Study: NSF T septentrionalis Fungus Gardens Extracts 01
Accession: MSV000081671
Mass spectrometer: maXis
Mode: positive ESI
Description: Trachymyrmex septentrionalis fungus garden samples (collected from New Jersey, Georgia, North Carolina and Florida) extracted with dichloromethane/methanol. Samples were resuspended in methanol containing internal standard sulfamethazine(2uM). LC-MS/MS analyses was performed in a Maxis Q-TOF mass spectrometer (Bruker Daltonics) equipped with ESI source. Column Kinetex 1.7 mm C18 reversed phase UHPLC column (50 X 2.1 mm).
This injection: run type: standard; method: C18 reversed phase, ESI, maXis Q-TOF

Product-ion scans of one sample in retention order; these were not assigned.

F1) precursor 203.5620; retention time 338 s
m/z|height
184.1145|100
189.5438|34

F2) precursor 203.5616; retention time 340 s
m/z|height
184.1087|100

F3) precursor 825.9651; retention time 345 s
m/z|height
240.0163|15
272.9304|14
443.9421|13
449.0188|9
465.1114|13
466.9986|9
467.1949|12
480.3161|13
497.0686|9
527.8703|13
536.6187|12
541.2985|9
546.8670|12
547.8301|9
554.5617|14
571.7023|10
579.0277|14
586.8509|15
587.0259|10
600.9810|10
602.5037|11
603.0019|24
606.9825|20
627.0515|13
650.8472|8
650.9982|8
652.0319|17
652.7089|14
659.1093|11
663.9047|8
675.7225|11
709.3666|12
728.0232|11
770.0740|15
822.0508|21
825.9666|100

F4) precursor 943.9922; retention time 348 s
m/z|height
314.9702|10
377.1077|4
406.4966|7
424.4735|9
426.8477|9
451.3759|6
586.9378|6
599.6959|6
602.9033|8
643.0104|5
648.0043|4
658.9989|4
666.3674|6
675.0818|6
682.6211|6
687.0715|4
700.9467|5
706.9720|4
707.0068|6
736.6495|5
741.9576|4
751.1724|6
781.7021|11
789.9886|5
810.6935|6
812.9712|5
826.8591|5
829.6750|5
848.8681|5
857.0015|6
878.9329|4
879.0787|8
884.1331|4
905.0063|7
909.0786|5
943.9952|100

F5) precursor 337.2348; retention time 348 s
m/z|height
188.1191|40
224.1351|36
230.9401|32
256.2625|100
257.2629|35
278.9244|30
308.0917|24
313.2102|41

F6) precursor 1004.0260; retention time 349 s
m/z|height
336.2192|7
344.0154|13
527.0004|8
549.0489|9
565.4071|9
568.8627|13
590.8392|7
595.1074|10
615.8112|9
625.5074|12
650.1545|12
672.0171|11
686.0176|14
706.0755|10
706.5792|9
713.0577|13
716.7875|9
748.8323|13
759.0739|10
765.0471|8
790.8552|7
814.1560|9
820.8998|11
827.4220|10
838.8264|7
859.0392|8
859.8098|8
861.9844|8
876.4617|10
878.7269|9
891.0344|7
902.9308|9
943.9897|100
945.0090|16
945.1960|13
987.0942|7

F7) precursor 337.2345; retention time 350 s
m/z|height
184.8266|7
238.8628|17
241.1576|10
256.2546|8
280.8586|10
308.0888|17
309.0931|11
313.2047|9
319.2200|6
321.2085|18
330.8377|10
337.2333|100

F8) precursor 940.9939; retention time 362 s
m/z|height
223.0956|85
269.0266|63
304.8210|72
309.2026|73
344.1987|58
352.8701|79
383.0717|73
394.8511|56
440.2224|69
441.0095|57
442.4951|80
457.2647|94
480.4921|100
487.0781|88
497.9419|51
498.1598|55
515.9334|55
533.2176|93
567.0666|62
573.7498|74
580.8900|71
586.7729|49
608.7676|57
657.9683|91
683.6558|100
694.9221|59
733.0082|71
740.2768|78
742.0004|75
769.9194|64
770.7609|54
780.2533|71
788.0089|70
820.9844|59
827.4606|58
907.0620|60

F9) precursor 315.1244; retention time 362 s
m/z|height
171.0175|10
212.1068|14
219.0918|10
223.1324|8
260.0738|14
266.9529|10
268.0957|100
269.1122|19
286.0999|20
313.1667|8
313.1994|21

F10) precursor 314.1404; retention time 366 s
m/z|height
184.1134|16
222.0827|11
224.9206|9
268.0606|6
268.0945|100
286.1003|6
297.1933|10
312.3291|11

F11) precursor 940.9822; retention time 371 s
m/z|height
357.1418|36
439.9127|52
442.0891|69
464.7262|31
498.6095|100
503.1659|61
560.7687|31
571.1243|56
587.8594|47
634.6721|40
638.9426|63
646.6259|42
661.8954|40
662.5849|32
678.0096|29
683.6501|35
684.6399|40
688.8500|30
694.7637|35
698.2039|36
718.0505|33
719.0235|75
724.9034|31
733.3504|44
744.6448|28
765.0273|57
765.0976|30
793.0356|70
799.9351|87
819.7526|33
820.8939|40
822.4015|41
845.2426|26
860.5650|39
905.9320|41
920.9050|48

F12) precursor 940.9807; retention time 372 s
m/z|height
282.2878|82
292.8807|99
372.0854|71
489.4987|100
508.8796|51
526.9532|62
563.5034|53
574.6855|65
584.8585|50
615.2083|54
644.0356|76
659.0865|68
680.6655|81
681.0821|59
682.6240|85
691.1766|76
698.9895|49
703.0474|56
715.8178|68
756.6719|58
760.1016|54
764.9304|41
776.3591|55
795.7469|67
803.8558|78
821.7470|64
823.8246|82
826.9907|64
852.0487|56
858.9834|82
865.8715|55
868.9026|50
876.5751|95
879.0077|83
891.8251|71
925.9600|97

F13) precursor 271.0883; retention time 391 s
m/z|height
200.8029|14
243.0863|42
254.2479|15
255.1003|15
271.0883|100

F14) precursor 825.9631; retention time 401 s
m/z|height
327.2073|17
355.2002|11
418.9017|14
440.7983|7
485.0123|19
490.9597|9
494.7680|13
558.8796|5
558.9232|14
597.6718|8
597.9237|14
621.9594|9
641.1855|10
642.8891|7
646.7390|10
648.6043|14
653.7329|10
660.8900|9
673.4191|8
676.9142|7
678.9196|12
680.6956|6
683.8245|5
688.7831|5
722.6609|11
731.9754|9
733.3192|8
735.5221|10
754.0137|11
769.3940|10
784.9427|8
786.3270|8
790.9661|14
798.5759|16
823.0583|8
825.9704|100

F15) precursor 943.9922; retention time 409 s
m/z|height
180.8941|11
321.9266|5
331.2112|6
376.9098|4
454.6881|5
458.4500|5
506.0693|8
553.5863|9
565.9612|5
570.6433|5
603.4800|6
620.9419|6
650.9632|4
652.6878|6
670.6672|4
682.6262|20
692.7950|4
724.5664|6
730.8461|5
731.4030|6
741.4778|4
741.7286|6
764.6790|5
765.0354|6
769.9854|4
777.0819|5
789.4063|7
790.7783|4
818.1059|6
856.3943|5
856.7961|4
859.5909|4
863.9181|3
902.0186|4
940.9767|6
943.9851|100

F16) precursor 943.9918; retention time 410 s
m/z|height
283.2770|7
377.1038|4
385.1838|6
405.0332|5
410.1433|6
420.6937|4
426.8271|5
442.4807|7
457.0671|7
458.5626|11
486.6996|10
494.9072|6
539.2411|6
592.9553|5
597.0320|8
617.0959|6
634.8014|4
640.8132|4
684.6168|4
686.8366|5
689.1453|7
709.4244|5
733.6047|4
765.8704|4
768.0342|5
770.9573|4
787.3073|4
799.0593|8
804.7676|7
867.2800|5
867.9674|5
910.0392|4
913.0959|4
934.5580|5
941.0070|4
943.9875|100

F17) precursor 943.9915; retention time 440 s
m/z|height
275.1314|8
301.1433|10
342.8878|13
347.3353|14
435.2354|6
464.9554|8
500.3481|7
528.9883|7
532.8645|6
533.0342|6
547.1662|11
583.0660|8
586.8592|11
595.3394|6
603.2861|7
617.5001|8
646.6180|7
653.0782|9
664.6246|9
668.9835|6
680.5963|10
682.6469|16
710.7597|11
718.4495|10
731.8094|6
735.4289|7
748.7120|10
780.8892|7
797.0634|7
825.0017|8
843.1538|9
878.7779|6
888.6630|7
904.0088|8
941.5927|7
943.9994|100

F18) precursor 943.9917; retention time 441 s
m/z|height
282.2835|15
289.9293|10
366.9539|10
367.2321|6
400.3912|9
434.7488|9
466.7915|7
471.1212|8
471.2404|8
532.9720|9
596.5720|12
605.9022|7
611.2382|7
618.5148|6
634.8075|10
646.6122|7
648.7581|12
655.7852|11
665.8775|6
668.9636|11
682.6053|11
682.6509|13
683.6451|23
684.6575|10
706.6807|8
725.9985|6
729.0483|7
763.1174|7
768.7437|8
789.5416|7
808.7725|8
820.3264|6
842.7795|12
844.6806|8
872.9898|6
943.9852|100

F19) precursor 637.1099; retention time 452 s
m/z|height
200.9207|7
228.1283|9
229.0011|7
248.9418|7
288.0099|9
299.1888|6
308.7674|9
320.8668|11
322.0435|9
329.2802|9
333.1758|6
339.2875|6
358.0621|8
359.0239|5
361.0402|12
366.7214|9
376.9497|4
402.0032|6
405.1410|10
421.8840|14
437.2007|8
445.9380|9
447.0357|5
456.1943|9
474.9987|8
498.9333|10
517.2361|7
549.2448|7
565.0748|4
619.0906|8
621.0889|4
623.2220|6
637.1052|100

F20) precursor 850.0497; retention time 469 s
m/z|height
273.1956|6
297.0797|5
299.2553|5
375.1743|5
395.3652|3
406.1794|5
426.6814|8
462.9979|3
465.9518|4
466.9234|4
496.6899|5
503.2973|4
523.4637|4
525.8410|4
530.3293|6
547.2140|4
573.4894|4
576.5081|3
577.5316|6
592.2223|4
593.5616|4
599.5059|4
650.6135|4
675.9802|11
696.9722|4
699.3551|4
703.0688|4
723.1665|4
739.9521|4
744.9724|6
749.2584|5
808.0021|100
808.9998|30
810.0124|7
812.0015|4
827.5664|5

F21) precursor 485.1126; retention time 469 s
m/z|height
192.9984|5
207.0283|7
209.0214|18
223.0668|7
224.0655|8
225.0550|39
226.0377|21
226.0678|15
227.0392|37
228.0249|9
229.0194|6
245.0297|5
245.0455|5
267.0086|6
268.9971|7
270.9849|8
281.0500|5
282.0588|4
283.0446|14
284.0525|11
285.0139|5
287.0003|11
288.0238|10
299.0627|23
300.0616|16
301.0616|43
302.0585|19
303.0604|14
305.0439|7
327.9873|7
336.9842|6
343.0258|5
361.0485|5
365.1127|7
411.1806|5
485.1138|100

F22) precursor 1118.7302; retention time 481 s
m/z|height
246.1536|8
247.1443|9
273.1127|10
299.2567|10
397.0003|5
481.8490|6
537.4977|13
547.3186|9
556.8130|7
563.0101|7
581.5685|7
594.2230|7
611.2001|6
654.3293|8
670.5139|5
696.6483|100
697.6572|29
698.6508|7
699.6248|8
702.2445|8
714.5830|7
738.2635|9
756.7963|7
806.0081|9
813.7208|7
826.4548|11
842.5142|6
848.9323|7
875.4430|7
877.3997|9
907.2534|7
924.8247|9
927.4575|8
939.7376|9
1038.9695|11
1044.2809|7

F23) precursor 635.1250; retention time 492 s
m/z|height
184.9784|14
194.9132|8
207.0270|17
281.1745|12
285.0463|13
300.0541|14
301.0757|8
306.0212|13
324.1013|10
355.0712|10
356.0686|13
357.0741|29
359.0264|17
375.0702|5
410.9802|15
432.0832|8
432.1979|12
443.1986|16
477.2286|9
590.1862|9
617.1055|12
618.1464|17
633.1473|10
633.3568|10
633.4129|9
635.1267|100

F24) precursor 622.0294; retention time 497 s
m/z|height
201.0232|10
226.1593|10
252.9047|10
254.9791|9
257.0721|8
257.1349|8
331.9457|4
477.9919|12
507.9990|16
523.3980|8
528.8506|12
554.1328|6
568.3634|7
580.2405|6
606.5385|5
619.3835|4
620.3961|10
622.0276|100

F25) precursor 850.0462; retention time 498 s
m/z|height
198.9692|4
256.9561|2
275.0503|5
275.1573|4
299.2570|2
324.8918|2
339.2862|4
343.1630|2
432.0162|3
465.2433|5
466.8641|3
476.7286|2
549.4771|2
552.4969|2
575.4959|2
577.5031|3
589.5157|2
640.9864|2
645.0434|2
675.9734|3
676.9601|2
697.3822|2
725.4789|2
747.5001|2
747.6355|3
758.2740|2
792.2527|3
807.9999|100
808.2023|2
809.0018|26
809.9250|2
810.0153|14
811.0004|3
812.5204|2
847.7381|2
848.3745|2

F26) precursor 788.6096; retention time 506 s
m/z|height
184.0742|100
185.0755|12
250.2521|9
323.1700|11
418.3128|14
426.9660|9
463.1279|6
477.1710|9
528.6467|6
533.5355|11
545.3069|8
554.7556|6
561.3037|11
578.2003|11
603.5370|51
604.5429|6
611.7042|7
626.4158|14
629.8472|5
634.5164|4
635.6393|5
636.0225|9
636.4744|5
660.3386|8
675.9227|8
704.9940|7
708.9410|5
727.5595|14
752.9464|8
754.3859|9
770.0987|4
785.1423|11
785.2112|10
786.6039|12

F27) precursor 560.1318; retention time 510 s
m/z|height
189.0745|8
206.1346|14
216.9032|9
225.0594|12
226.0501|22
226.0701|11
227.0480|16
245.1127|7
267.9972|6
268.9966|12
269.9948|7
270.9817|9
273.1480|10
280.9563|6
282.0511|8
282.3148|13
285.0057|9
285.0486|11
287.0080|11
289.0014|7
300.0723|8
301.0631|21
302.0547|24
303.0598|12
342.0213|7
355.0664|10
356.0757|10
357.0649|15
358.0863|13
359.0715|18
363.0338|6
399.3110|6
406.0647|6
496.6925|7
540.5228|6
560.1285|100

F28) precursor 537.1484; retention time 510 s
m/z|height
162.9329|5
207.0322|4
222.1197|5
223.0638|15
225.0412|45
227.0175|11
228.0337|5
248.9918|4
266.9993|20
268.0054|4
268.9790|12
269.9749|7
278.2866|5
281.0523|19
282.0590|4
285.0080|69
286.0095|21
287.0008|9
288.0043|6
298.3076|4
299.0636|46
300.0607|9
301.0594|21
303.0152|5
304.0302|5
314.9586|5
339.0395|7
354.9975|4
355.0710|100
356.0734|19
357.0648|10
359.0334|5
361.8587|4
373.0720|5
375.0737|6
520.5032|5

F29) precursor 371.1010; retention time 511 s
m/z|height
176.9837|4
201.9619|11
214.9807|7
225.0510|5
250.9674|6
251.9713|8
252.9544|5
266.0246|12
267.0001|68
268.0038|7
268.9800|64
269.9716|10
270.9462|10
270.9701|9
281.0519|36
281.9584|9
282.0618|6
283.0274|27
284.0393|8
285.0096|100
285.3109|3
286.0180|18
287.0194|12
288.0043|6
299.0631|27
303.0185|16
304.0233|6
304.0938|9
305.0247|7
314.3482|6

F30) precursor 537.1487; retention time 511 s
m/z|height
207.0311|18
223.0620|25
224.0759|17
225.0443|58
226.0429|11
227.0199|14
229.0015|9
245.0568|5
266.9997|19
268.9771|13
269.0005|7
281.0533|19
282.0529|13
283.0242|6
285.0097|79
286.0132|27
287.0026|11
297.0956|5
299.0592|82
300.0673|12
301.0558|9
303.0173|31
304.0185|8
341.0122|5
345.9771|7
355.0678|100
356.0694|36
357.0674|12
371.1013|14
373.0839|12
373.1113|8
374.0830|11
377.9748|6
415.0514|6
478.4944|6
521.5284|5
